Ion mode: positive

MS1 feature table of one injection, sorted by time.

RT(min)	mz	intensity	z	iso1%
1.29	124.040	6.1e0	-	-
1.29	136.062	2.7e1	-	-
1.29	308.097	2.1e1	-	-
1.29	101.025	1.0e1	-	-
1.29	350.984	9.1e0	-	-
1.29	346.982	7.1e0	-	-
1.29	109.028	7.1e0	-	-
1.29	217.955	5.1e0	-	-
1.31	158.018	8.1e0	-	-
1.31	338.015	6.1e0	-	-
1.33	157.018	1.8e1	-	-
1.33	259.955	7.1e0	-	-
1.34	275.996	2.7e1	-	-
1.34	130.971	1.9e1	-	-
1.34	104.106	1.6e1	-	-
1.34	158.965	2.6e1	-	-
1.35	158.961	2.5e1	-	-
1.36	127.042	1.4e1	-	-
1.36	149.041	5.1e0	-	-
1.37	148.062	1.5e1	-	-
1.37	102.096	1.4e1	-	-
1.39	322.088	1.4e1	-	-
1.39	104.111	1.4e1	-	-
1.40	118.946	8.1e0	-	-
1.40	113.025	1.5e1	-	-
1.40	115.043	1.0e1	-	-
1.40	229.156	6.1e0	-	-
1.42	283.956	1.3e1	-	-
1.43	104.054	2.8e1	-	-
1.44	158.967	2.5e1	-	-
1.44	348.068	2.4e1	-	-
1.44	222.065	1.3e1	-	-
1.44	114.973	8.1e0	-	-
1.47	143.035	3.3e1	-	-
1.47	227.019	2.9e1	-	-
1.48	449.984	4.7e1	-	-
1.48	113.024	4.5e1	-	-
1.48	143.039	3.9e1	-	-
1.48	125.027	3.6e1	-	-
1.48	405.996	3.6e1	-	-
1.48	450.989	3.3e1	-	-
1.48	130.048	1.8e1	-	-
1.48	363.544	7.1e0	-	-
1.49	157.018	4.9e1	1	17
1.49	111.010	2.9e1	-	-
1.49	147.033	2.5e1	-	-
1.49	175.027	2.3e1	-	-
1.49	381.085	1.8e1	-	-
1.49	202.950	1.0e1	-	-
1.50	322.094	4.9e1	1	23
1.50	287.989	3.4e1	-	-
1.51	263.964	2.4e1	-	-
1.51	269.969	6.1e0	-	-
1.52	348.081	2.4e1	-	-
1.53	244.990	7.9e0	-	-
1.54	112.962	8.1e0	-	-
1.55	145.960	9.1e0	-	-
1.55	158.004	9.1e0	-	-
1.56	130.968	2.4e1	-	-
1.56	130.052	4.1e1	-	-
1.56	102.016	6.1e0	-	-
1.58	170.087	1.7e1	-	-
1.58	396.032	8.1e0	-	-
1.60	229.977	8.1e0	-	-
1.62	228.969	3.3e1	-	-
1.62	155.008	2.2e1	-	-
1.62	256.972	1.0e1	-	-
1.62	111.017	6.1e0	-	-
1.62	211.969	1.5e1	-	-
1.62	514.137	1.3e1	-	-
1.62	120.068	5.1e0	-	-
1.65	322.591	2.1e1	-	-
1.65	202.956	8.1e0	-	-
1.67	104.107	7.1e0	-	-
1.67	124.049	2.0e1	-	-
1.68	139.009	9.8e0	-	-
1.70	229.156	5.1e0	-	-
1.72	158.964	4.0e1	-	-
1.72	130.973	1.7e1	-	-
1.72	186.965	1.3e1	-	-
1.72	118.945	5.1e0	-	-
1.74	157.992	6.1e0	-	-
1.75	182.970	8.1e0	-	-
1.75	190.081	8.1e0	-	-
1.75	348.085	6.1e0	-	-
1.76	102.094	1.6e1	-	-
1.77	172.060	9.1e0	-	-
1.78	148.065	1.1e1	-	-
1.78	128.031	6.1e0	-	-
1.79	322.586	1.8e1	-	-
1.79	145.930	1.3e1	-	-
1.79	348.074	1.0e1	-	-
1.80	128.955	3.0e1	-	-
1.80	154.978	8.3e0	-	-
1.81	185.988	9.1e0	-	-
1.82	142.968	8.7e0	-	-
1.82	157.017	7.1e0	-	-
1.84	169.984	6.1e0	-	-
1.85	100.509	6.1e0	-	-
1.85	102.015	6.1e0	-	-
1.86	229.160	2.6e1	-	-
1.87	123.046	4.3e1	-	-
1.87	666.075	2.9e1	1	43
1.88	130.052	4.6e1	-	-
1.88	137.085	1.9e1	-	-
1.88	290.988	1.7e1	-	-
1.88	269.563	1.2e1	-	-
1.88	539.132	7.1e0	-	-
1.89	152.058	2.6e1	-	-
1.90	102.086	1.5e1	-	-
1.93	170.047	4.2e1	-	-
1.94	100.511	5.9e0	-	-
1.97	229.160	1.8e1	-	-
1.97	121.070	1.2e1	-	-
1.98	241.161	2.0e1	-	-
1.98	159.974	6.1e0	-	-
2.00	107.077	6.1e0	-	-
2.01	114.969	1.2e1	-	-
2.03	116.073	1.7e1	-	-
2.03	158.007	9.4e0	-	-
2.04	182.978	7.1e0	-	-
2.05	102.095	1.7e1	-	-
2.06	155.003	2.2e1	-	-
2.06	186.962	2.0e1	-	-
2.07	158.001	1.1e1	-	-
2.07	145.934	7.1e0	-	-
2.10	128.956	3.1e1	-	-
2.10	114.974	1.4e1	-	-
2.11	182.963	8.1e0	-	-
2.12	184.060	1.0e1	-	-
2.13	155.006	2.2e1	-	-
2.13	100.509	7.1e0	-	-
2.14	102.096	1.6e1	-	-
2.14	111.020	1.2e1	-	-
2.16	158.006	1.7e1	-	-
2.16	229.161	4.4e1	-	-
2.17	159.971	8.1e0	-	-
2.17	297.080	7.1e0	-	-
2.18	182.983	1.0e1	-	-
2.18	142.965	9.1e0	-	-
2.22	130.969	3.2e1	-	-
2.22	150.057	9.1e0	-	-
2.26	151.107	6.1e0	-	-
2.27	102.093	1.9e1	-	-
2.27	186.964	2.0e1	-	-
2.29	100.513	8.1e0	-	-
2.29	115.964	6.1e0	-	-
2.30	145.933	1.1e1	-	-
2.38	158.011	1.9e1	-	-
2.39	117.931	7.1e0	-	-
2.40	143.960	7.1e0	-	-
2.41	201.013	1.0e1	-	-
2.43	156.005	6.3e0	-	-
2.44	111.022	1.5e1	-	-
2.44	121.092	5.1e0	-	-
2.45	102.016	6.9e0	-	-
2.46	112.016	5.1e0	-	-
2.48	112.966	1.1e1	-	-
2.49	130.972	2.5e1	-	-
2.49	215.142	7.1e0	-	-
2.50	116.068	7.1e0	-	-
2.52	155.006	2.3e1	1	18
2.52	201.015	7.1e0	-	-
2.52	100.013	5.1e0	-	-
2.53	117.939	7.6e0	-	-
2.56	338.106	1.0e1	-	-
2.58	195.130	6.1e0	-	-
2.60	193.927	7.1e0	-	-
2.60	149.024	7.1e0	-	-
2.61	158.009	1.5e1	-	-
2.64	110.018	6.1e0	-	-
2.65	142.962	7.1e0	-	-
2.66	130.966	2.5e1	-	-
2.67	112.964	9.1e0	-	-
2.67	110.021	7.1e0	-	-
2.67	227.108	6.0e0	-	-
2.68	282.156	7.1e0	-	-
2.68	110.018	6.1e0	-	-
2.70	112.017	6.0e0	-	-
2.71	182.986	7.1e0	-	-
2.73	173.127	1.7e1	-	-
2.73	112.958	7.8e0	-	-
2.74	158.006	2.3e1	-	-
2.74	156.968	6.1e0	-	-
2.76	186.961	2.4e1	-	-
2.76	158.082	6.1e0	-	-
2.76	115.962	6.1e0	-	-
2.77	114.971	1.0e1	-	-
2.79	102.009	6.8e0	-	-
2.81	115.966	1.3e1	-	-
2.82	128.953	2.7e1	-	-
2.82	102.094	2.0e1	-	-
2.82	114.974	1.1e1	-	-
2.83	139.958	6.6e0	-	-
2.84	219.053	1.7e1	-	-
2.85	112.959	6.4e0	-	-
2.89	186.965	2.8e1	-	-
2.89	201.018	9.1e0	-	-
2.91	102.018	1.0e1	-	-
2.92	142.965	7.1e0	-	-
2.93	319.143	1.8e1	-	-
2.93	130.010	5.1e0	-	-
2.94	128.954	2.5e1	-	-
2.95	155.004	1.4e1	-	-
2.99	201.008	1.1e1	-	-
2.99	115.962	7.1e0	-	-
3.00	128.956	2.5e1	-	-
3.01	112.020	9.1e0	-	-
3.02	186.960	2.2e1	-	-
3.04	155.005	2.4e1	-	-
3.04	158.007	2.2e1	-	-
3.05	112.957	6.1e0	-	-
3.07	114.972	9.7e0	-	-
3.09	102.092	1.8e1	-	-
3.10	130.971	3.7e1	-	-
3.10	229.157	2.0e1	-	-
3.11	115.970	8.1e0	-	-
3.11	303.893	5.1e0	-	-
3.12	265.158	1.3e1	-	-
3.12	117.940	6.5e0	-	-
3.12	234.018	5.1e0	-	-
3.13	100.509	1.0e1	-	-
3.14	111.023	2.5e1	-	-
3.15	102.021	1.0e1	-	-
3.15	145.932	1.7e1	-	-
3.17	111.020	2.6e1	-	-
3.18	143.959	7.1e0	-	-
3.20	146.062	9.0e0	-	-
3.20	159.964	7.1e0	-	-
3.22	406.137	2.9e1	-	-
3.23	110.018	1.0e1	-	-
3.23	112.023	9.1e0	-	-
3.24	182.985	9.7e0	-	-
3.24	166.084	5.9e0	-	-
3.25	115.966	5.4e0	-	-
3.28	114.971	1.1e1	-	-
3.28	130.010	7.1e0	-	-
3.29	145.932	1.2e1	-	-
3.29	102.012	1.0e1	-	-
3.29	126.965	6.1e0	-	-
3.31	149.956	7.1e0	-	-
3.31	100.513	7.1e0	-	-
3.31	110.020	1.3e1	-	-
3.31	111.982	1.1e1	-	-
3.32	185.987	1.1e1	-	-
3.32	112.963	1.0e1	-	-
3.33	155.006	2.7e1	-	-
3.33	117.938	6.1e0	-	-
3.34	100.508	1.1e1	-	-
3.35	128.956	3.7e1	-	-
3.35	159.967	1.1e1	-	-
3.35	112.020	1.0e1	-	-
3.37	110.023	1.1e1	-	-
3.38	114.090	1.1e1	-	-
3.38	115.963	1.0e1	-	-
3.39	158.003	2.1e1	-	-
3.40	102.094	2.6e1	-	-
3.40	159.973	7.6e0	-	-
3.41	112.016	1.1e1	-	-
3.42	147.050	1.8e1	-	-
3.42	142.967	1.0e1	-	-
3.42	417.237	6.1e0	-	-
3.43	130.970	3.2e1	-	-
3.44	102.018	7.4e0	-	-
3.44	143.964	7.1e0	-	-
3.45	114.968	8.8e0	-	-
3.46	787.230	2.1e1	-	-
3.46	259.118	8.1e0	-	-
3.48	102.094	1.7e1	-	-
3.48	142.972	1.2e1	-	-
3.48	139.961	5.5e0	-	-
3.48	102.019	9.3e0	-	-
3.48	201.010	8.1e0	-	-
3.51	128.958	3.0e1	-	-
3.53	110.021	1.2e1	-	-
3.54	111.978	1.1e1	-	-
3.54	159.972	1.0e1	-	-
3.56	102.014	8.1e0	-	-
3.57	100.508	1.1e1	-	-
3.58	130.967	2.9e1	-	-
3.59	112.964	7.1e0	-	-
3.60	580.151	4.4e1	-	-
3.61	130.970	3.9e1	-	-
3.61	130.160	1.1e1	-	-
3.62	155.000	2.6e1	-	-
3.62	117.940	6.1e0	-	-
3.62	694.095	6.1e0	-	-
3.63	438.205	2.5e1	-	-
3.64	114.974	1.3e1	-	-
3.64	139.961	7.1e0	-	-
3.65	727.224	1.6e1	-	-
3.65	117.969	5.5e0	-	-
3.67	158.007	1.8e1	-	-
3.69	111.023	2.2e1	-	-
3.69	110.020	1.2e1	-	-
3.69	185.991	1.1e1	-	-
3.70	143.957	8.9e0	-	-
3.70	263.143	8.1e0	-	-
3.71	102.012	7.1e0	-	-
3.72	201.009	1.1e1	-	-
3.72	117.935	5.1e0	-	-
3.73	100.511	9.7e0	-	-
3.74	128.954	3.3e1	-	-
3.75	102.093	2.4e1	-	-
3.77	158.003	1.5e1	-	-
3.78	159.109	6.1e0	-	-
3.79	145.928	9.3e0	-	-
3.80	406.167	3.3e1	-	-
3.80	651.118	6.1e0	-	-
3.81	680.074	2.8e1	-	-
3.81	682.075	1.1e1	-	-
3.81	111.021	2.3e1	-	-
3.82	406.174	4.4e1	-	-
3.83	371.236	1.8e1	-	-
3.85	186.965	2.4e1	-	-
3.85	338.545	2.0e1	-	-
3.85	100.510	1.2e1	-	-
3.85	634.572	1.1e1	-	-
3.86	114.975	1.1e1	-	-
3.86	611.161	8.7e0	-	-
3.86	584.835	8.1e0	-	-
3.86	149.962	5.1e0	-	-
3.86	563.148	4.2e1	-	-
3.86	600.112	3.0e1	1	28
3.86	207.141	2.3e1	-	-
3.88	130.005	5.1e0	-	-
3.92	209.160	4.2e1	-	-
3.92	667.102	3.2e1	-	-
3.92	1222.305	1.4e1	-	-
3.93	201.014	1.1e1	-	-
3.96	112.018	1.5e1	-	-
3.97	130.974	3.3e1	-	-
3.97	158.006	2.1e1	-	-
4.00	581.167	4.8e1	-	-
4.00	155.004	2.2e1	-	-
4.02	337.062	3.4e1	-	-
4.02	102.092	2.3e1	-	-
4.02	652.808	1.8e1	-	-
4.02	184.998	6.1e0	-	-
4.03	186.959	2.3e1	-	-
4.03	112.962	9.7e0	-	-
4.04	432.287	2.9e1	-	-
4.04	664.079	2.0e1	-	-
4.05	451.123	2.1e1	-	-
4.06	619.099	1.2e1	-	-
4.07	142.969	1.1e1	-	-
4.08	115.967	1.2e1	-	-
4.11	128.954	2.9e1	-	-
4.11	548.034	2.0e1	-	-
4.13	130.006	7.4e0	-	-
4.14	773.183	2.4e1	-	-
4.14	112.960	1.2e1	-	-
4.15	1182.232	2.7e1	-	-
4.15	330.558	2.7e1	-	-
4.15	141.062	1.1e1	-	-
4.15	115.966	1.1e1	-	-
4.16	664.077	4.6e1	-	-
4.16	587.144	4.2e1	-	-
4.16	102.094	2.2e1	-	-
4.16	708.078	8.1e0	-	-
4.16	956.111	7.1e0	-	-
4.18	100.511	1.1e1	-	-
4.19	181.056	2.5e1	-	-
4.19	111.985	1.1e1	-	-
4.20	139.992	7.1e0	-	-
4.21	128.955	3.4e1	-	-
4.22	182.985	1.3e1	-	-
4.22	102.019	1.0e1	-	-
4.22	172.000	8.5e0	-	-
4.22	330.242	8.2e0	-	-
4.23	476.316	2.7e1	-	-
4.25	110.023	2.1e1	-	-
4.26	130.017	1.0e1	-	-
4.26	114.973	1.0e1	-	-
4.27	757.230	1.1e1	-	-
4.28	946.664	1.8e1	-	-
4.28	646.099	1.5e1	-	-
4.28	1241.247	1.0e1	-	-
4.29	651.087	4.1e1	-	-
4.29	633.126	2.4e1	-	-
4.29	945.170	2.3e1	-	-
4.29	634.121	1.5e1	-	-
4.29	690.116	1.2e1	-	-
4.30	623.127	8.1e0	-	-
4.30	110.019	1.3e1	-	-
4.30	102.014	8.5e0	-	-
4.31	111.019	3.2e1	-	-
4.31	112.956	9.9e0	-	-
4.32	128.952	3.8e1	-	-
4.32	112.018	1.3e1	-	-
4.32	201.013	1.1e1	-	-
4.32	117.963	5.1e0	-	-
4.33	111.022	3.3e1	-	-
4.33	111.981	9.0e0	-	-
4.34	611.145	1.2e1	-	-
4.34	338.086	7.1e0	-	-
4.34	102.019	5.1e0	-	-
4.35	130.970	3.8e1	-	-
4.35	130.005	7.1e0	-	-
4.36	241.904	5.1e0	-	-
